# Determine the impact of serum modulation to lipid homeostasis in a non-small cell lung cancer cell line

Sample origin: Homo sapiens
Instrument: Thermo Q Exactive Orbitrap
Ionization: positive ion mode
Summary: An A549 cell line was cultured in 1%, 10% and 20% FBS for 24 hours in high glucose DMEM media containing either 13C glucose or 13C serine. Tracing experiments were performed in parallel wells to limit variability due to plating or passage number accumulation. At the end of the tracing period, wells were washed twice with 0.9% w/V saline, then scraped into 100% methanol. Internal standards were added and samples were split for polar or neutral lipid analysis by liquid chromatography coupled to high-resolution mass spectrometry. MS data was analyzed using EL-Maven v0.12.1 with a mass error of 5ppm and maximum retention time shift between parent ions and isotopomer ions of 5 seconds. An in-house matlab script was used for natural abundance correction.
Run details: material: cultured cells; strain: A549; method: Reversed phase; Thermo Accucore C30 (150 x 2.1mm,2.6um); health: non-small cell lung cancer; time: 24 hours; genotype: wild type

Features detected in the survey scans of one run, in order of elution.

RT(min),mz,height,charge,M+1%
17.61,1147.364,1.3e5,-,-
17.62,752.556,5.3e5,1,30
17.62,813.579,4.0e5,1,74
17.62,796.556,3.5e5,-,-
17.62,802.634,3.4e5,-,-
17.62,758.055,2.3e5,-,-
17.62,1153.846,1.9e5,-,-
17.62,1139.839,1.6e5,-,-
17.62,664.489,1.3e5,-,-
17.62,267.171,1.3e5,-,-
17.62,783.650,9.9e5,-,-
17.62,820.522,3.8e5,-,-
17.62,829.550,1.8e5,-,-
17.63,807.558,1.1e6,-,-
17.63,816.589,3.9e5,1,77
17.63,787.663,3.7e5,-,-
17.63,700.570,3.4e5,-,-
17.63,798.588,2.3e5,-,-
17.63,818.426,2.1e5,-,-
17.63,681.551,2.1e5,-,-
17.63,802.574,1.8e5,-,-
17.63,777.077,1.8e5,-,-
17.63,652.527,1.7e5,-,-
17.63,322.076,1.5e5,-,-
17.64,706.590,8.6e5,-,-
17.64,815.585,4.3e5,-,-
17.64,816.533,1.8e5,-,-
17.64,803.579,1.7e5,-,-
17.64,600.466,1.6e5,-,-
17.64,250.085,1.3e5,-,-
17.65,826.642,5.9e5,-,-
17.65,796.260,5.1e5,1,36
17.65,674.503,4.9e5,-,-
17.65,397.146,2.1e5,-,-
17.65,688.578,2.1e5,-,-
17.65,1156.861,1.8e5,-,-
17.65,776.073,1.8e5,-,-
17.65,494.475,1.7e5,-,-
17.66,784.653,4.2e5,-,-
17.66,764.075,2.0e5,-,-
17.66,672.487,2.0e5,-,-
17.66,770.053,1.9e5,-,-
17.66,417.728,1.8e5,-,-
17.67,775.603,4.8e5,-,-
17.67,786.660,2.9e5,-,-
17.67,821.525,2.4e5,-,-
17.67,787.075,2.3e5,-,-
17.68,729.535,6.9e5,-,-
17.68,581.491,4.2e5,-,-
17.68,776.579,2.1e5,-,-
17.68,775.070,2.0e5,-,-
17.68,829.652,1.1e5,-,-
17.69,781.623,4.5e5,-,-
17.69,846.538,2.8e5,-,-
17.69,843.607,1.8e5,-,-
17.69,851.548,1.5e5,-,-
17.70,679.544,3.0e5,-,-
17.70,703.212,1.8e5,-,-
17.70,848.537,1.6e5,-,-
17.70,1156.358,1.3e5,-,-
17.71,744.491,6.7e5,1,48
17.71,827.645,6.0e5,1,44
17.71,752.520,3.8e5,1,69
17.71,584.501,2.0e5,-,-
17.71,582.495,1.9e5,-,-
17.71,245.246,1.3e5,-,-
17.72,777.610,7.4e5,1,50
17.72,770.507,7.2e5,1,55
17.72,701.541,5.3e5,-,-
17.72,747.502,3.3e5,-,-
17.72,769.047,2.1e5,-,-
17.72,1138.837,1.5e5,-,-
17.73,703.548,6.7e5,-,-
17.73,702.543,6.3e5,-,-
17.73,697.529,3.5e5,-,-
17.73,707.564,2.5e5,-,-
17.73,382.278,2.4e5,-,-
17.73,847.540,1.6e5,-,-
17.73,777.231,1.5e5,-,-
17.73,712.337,1.5e5,-,-
17.74,856.580,4.3e5,-,-
17.74,883.598,3.8e5,-,-
17.74,698.531,3.6e5,-,-
17.74,776.606,3.6e5,-,-
17.74,859.589,2.3e5,-,-
17.74,833.238,1.9e5,-,-
17.74,552.496,1.7e5,-,-
17.74,1157.361,1.5e5,-,-
17.75,699.535,5.4e5,1,66
17.75,501.381,2.0e5,-,-
17.76,696.525,3.2e5,-,-
17.76,549.486,2.7e5,-,-
17.76,892.295,1.9e5,1,83
17.76,850.248,1.6e5,-,-
17.76,836.541,1.5e5,-,-
17.78,575.502,5.1e5,-,-
17.78,799.532,4.6e5,1,51
17.78,715.545,2.9e5,-,-
17.78,771.061,1.3e5,-,-
17.78,338.216,1.2e5,-,-
17.79,728.560,4.6e5,-,-
17.79,723.545,4.0e5,-,-
17.79,602.512,3.8e5,1,60
17.79,731.677,2.7e5,-,-
17.80,727.558,4.1e5,-,-
17.80,578.511,4.1e5,-,-
17.80,594.159,1.9e5,-,-
17.80,748.547,1.1e6,-,-
17.80,710.510,1.1e6,1,50
17.80,793.586,6.3e5,-,-
17.80,762.504,5.7e5,-,-
17.80,714.542,5.6e5,-,-
17.80,726.555,5.3e5,-,-
17.80,782.646,4.2e5,-,-
17.80,797.525,2.5e5,-,-
17.80,572.326,2.0e5,-,-
17.81,599.502,7.1e5,1,50
17.81,729.564,5.2e5,1,60
17.81,917.631,4.6e5,1,73
17.81,724.548,4.3e5,-,-
17.81,731.573,4.1e5,-,-
17.81,911.612,3.2e5,1,84
17.81,833.587,2.7e5,-,-
17.81,576.505,2.3e5,-,-
17.81,696.474,2.1e5,-,-
17.81,630.330,1.5e5,-,-
17.81,468.388,1.4e5,-,-
17.82,729.670,5.7e5,-,-
17.82,915.625,3.8e5,1,87
17.82,921.647,2.6e5,-,-
17.82,912.554,2.1e5,-,-
17.82,559.424,2.1e5,-,-
17.83,724.653,7.8e5,-,-
17.83,782.610,7.4e5,1,59
17.83,355.069,6.8e5,-,-
17.83,627.534,6.2e5,-,-
17.83,580.528,5.8e5,1,39
17.83,774.582,5.4e5,-,-
17.83,630.544,5.0e5,1,47
17.83,778.597,4.2e5,-,-
17.83,415.126,3.2e5,-,-
17.83,914.621,3.0e5,-,-
17.83,592.568,3.0e5,-,-
17.83,909.545,2.7e5,-,-
17.83,777.593,2.5e5,-,-
17.83,357.066,2.1e5,-,-
17.83,688.199,1.3e5,-,-
17.84,577.125,5.2e5,1,45
17.84,887.561,3.7e5,-,-
17.84,588.555,3.4e5,1,42
17.84,890.573,3.0e5,-,-
17.84,913.618,3.0e5,-,-
17.84,786.624,2.9e5,-,-
17.84,582.535,2.1e5,-,-
17.84,699.536,1.9e5,-,-
17.85,780.604,6.3e5,1,60
17.85,509.503,2.3e5,-,-
17.85,594.574,2.0e5,-,-
17.85,586.548,2.0e5,-,-
17.86,807.570,1.1e6,-,-
17.86,791.527,1.0e6,1,37
17.86,777.573,8.0e5,-,-
17.86,779.580,7.7e5,-,-
17.86,778.575,6.5e5,-,-
17.86,805.322,4.2e5,-,-
17.86,779.600,3.7e5,-,-
17.86,919.639,2.9e5,1,74
17.86,804.650,1.7e5,-,-
17.86,577.518,1.5e5,-,-
17.86,268.977,1.5e5,-,-
17.86,429.088,1.3e5,-,-
17.87,780.586,8.7e5,-,-
17.87,775.566,5.9e5,-,-
17.87,628.526,5.8e5,1,56
17.87,774.563,5.5e5,-,-
17.87,776.570,5.1e5,-,-
17.87,775.586,3.4e5,-,-
17.87,590.561,3.2e5,1,47
17.87,788.294,2.5e5,-,-
17.87,794.588,2.4e5,-,-
17.87,338.180,1.5e5,-,-
17.87,454.336,1.4e5,-,-
17.87,804.489,1.4e5,-,-
17.87,813.510,1.3e5,-,-
17.88,908.236,5.7e5,1,72
17.88,740.559,4.2e5,-,-
17.88,915.647,3.2e5,1,53
17.88,913.641,2.6e5,-,-
17.88,810.500,2.2e5,1,50
17.88,712.337,1.4e5,-,-
17.89,638.606,3.0e5,-,-
17.89,822.540,2.0e5,-,-
17.89,825.549,2.0e5,-,-
17.89,777.533,1.6e5,-,-
17.89,695.522,1.4e5,-,-
17.90,846.598,3.9e5,-,-
17.90,550.216,1.9e5,-,-
17.90,356.068,1.8e5,-,-
17.90,793.534,1.7e5,-,-
17.90,998.286,1.3e5,-,-
